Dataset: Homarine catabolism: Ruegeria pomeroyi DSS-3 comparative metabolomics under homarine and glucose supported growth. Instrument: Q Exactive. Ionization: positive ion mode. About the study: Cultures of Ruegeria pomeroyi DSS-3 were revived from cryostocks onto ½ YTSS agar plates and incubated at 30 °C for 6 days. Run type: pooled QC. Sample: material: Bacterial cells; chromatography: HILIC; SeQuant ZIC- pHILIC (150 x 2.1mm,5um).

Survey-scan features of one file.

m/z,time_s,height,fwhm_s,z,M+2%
209.0385,684,1.6e5,16,1,23
353.0557,685,1.0e6,14,1,-
118.0655,685,2.8e5,77,-,-
348.0707,685,1.4e5,13,-,-
83.0611,688,3.8e6,20,1,-
664.1171,688,3.3e5,15,1,-
64.0166,688,2.9e5,36,-,-
122.0066,691,1.8e5,104,-,-
391.2844,692,1.5e5,4,1,-
141.0510,694,3.9e5,113,-,-
181.0309,694,1.5e5,83,-,-
233.0385,701,2.8e5,10,-,-
88.0763,701,1.6e5,675,-,-
250.0511,703,2.0e5,11,-,-
139.0180,703,7.7e5,115,-,-
234.0773,703,3.4e5,12,1,-
146.9805,704,5.0e5,326,-,-
233.1132,705,3.9e5,10,-,-
165.0708,705,1.5e5,48,-,-
62.0609,706,8.9e5,115,-,-
339.0651,707,5.2e5,20,1,-
317.0953,707,2.2e5,16,-,-
192.0244,708,4.5e5,23,-,-
186.0165,708,1.4e5,17,-,-
60.0582,709,3.4e5,66,-,-
339.0775,709,1.6e5,17,-,-
123.1001,709,1.6e5,335,-,-
80.0502,710,2.5e5,15,-,-
131.0341,710,2.3e5,12,-,-
114.0917,711,2.6e5,127,-,-
148.0604,712,1.3e8,13,1,1
130.0500,712,2.6e7,13,1,1
84.0450,712,1.6e7,12,1,-
102.0554,712,5.0e6,13,1,-
212.0952,712,3.4e6,13,1,-
317.0832,712,1.3e6,18,1,14
295.1137,712,7.9e5,12,-,-
372.1904,712,7.6e5,13,-,-
170.0424,712,7.1e5,17,-,-
149.0576,712,4.7e5,13,-,-
90.0556,712,4.3e5,13,-,-
226.0378,712,3.7e5,16,-,-
211.0565,712,3.4e5,20,-,-
85.0290,712,3.0e5,11,-,-
106.0503,712,2.2e5,16,-,-
227.0339,712,1.6e5,20,-,-
171.0765,713,3.1e6,12,1,-
122.0967,713,1.8e6,346,-,-
144.9823,713,1.3e6,251,-,-
60.0645,713,1.1e6,669,-,-
252.0830,713,6.8e5,21,1,18
376.1424,713,5.0e5,14,-,-
502.2173,713,4.8e5,9,-,-
189.0870,713,3.4e5,11,-,-
125.0712,713,2.2e5,12,-,-
393.1197,714,6.6e5,15,-,-
60.0582,714,3.4e5,77,-,-
194.0848,714,2.2e5,14,-,-
480.1141,714,1.9e5,15,-,-
377.1458,714,3.6e6,16,-,-
62.0608,714,8.6e5,7,-,-
464.1365,714,4.5e5,16,-,-
219.0977,715,6.2e5,11,1,-
333.0604,715,2.1e5,19,-,-
95.0246,716,1.9e5,386,-,-
62.0609,717,8.3e5,140,-,-
233.0384,719,2.3e5,10,1,13
346.0096,722,2.3e5,13,1,-
122.0066,723,1.8e5,15,-,-
134.0450,731,3.7e5,14,1,-
118.0655,733,2.6e5,27,-,-
276.1192,740,3.6e5,11,1,-
173.0307,754,1.5e5,11,-,-
277.1395,760,1.8e5,11,1,-
377.1458,762,3.0e5,12,-,-
372.1904,762,2.7e5,13,-,-
118.0655,767,2.2e5,10,-,-
128.9537,776,1.8e5,81,-,-
84.0644,780,1.5e5,60,-,-
118.0655,786,2.2e5,6,-,-
83.0611,787,3.0e6,187,-,-
163.0330,788,1.5e5,122,-,-
114.0917,798,2.3e5,84,-,-
118.0655,805,2.6e5,23,-,-
128.9537,813,1.6e5,23,-,-
122.0066,814,2.6e5,112,1,-
369.0507,819,1.9e5,13,1,-
118.0654,820,2.3e5,4,-,-
181.0309,823,3.0e5,123,-,-
197.0086,834,2.2e5,124,-,-
60.0582,837,2.4e5,48,-,-
224.9792,846,1.7e5,11,1,22
60.0582,850,2.5e5,13,-,-
118.0655,851,2.8e5,31,-,-
613.1598,852,2.8e5,14,1,14
215.0810,852,1.9e5,11,-,-
202.9973,861,5.2e5,16,1,15
276.9647,861,2.8e5,12,1,-
135.0237,861,2.0e5,10,-,-
218.9749,861,1.6e5,16,-,-
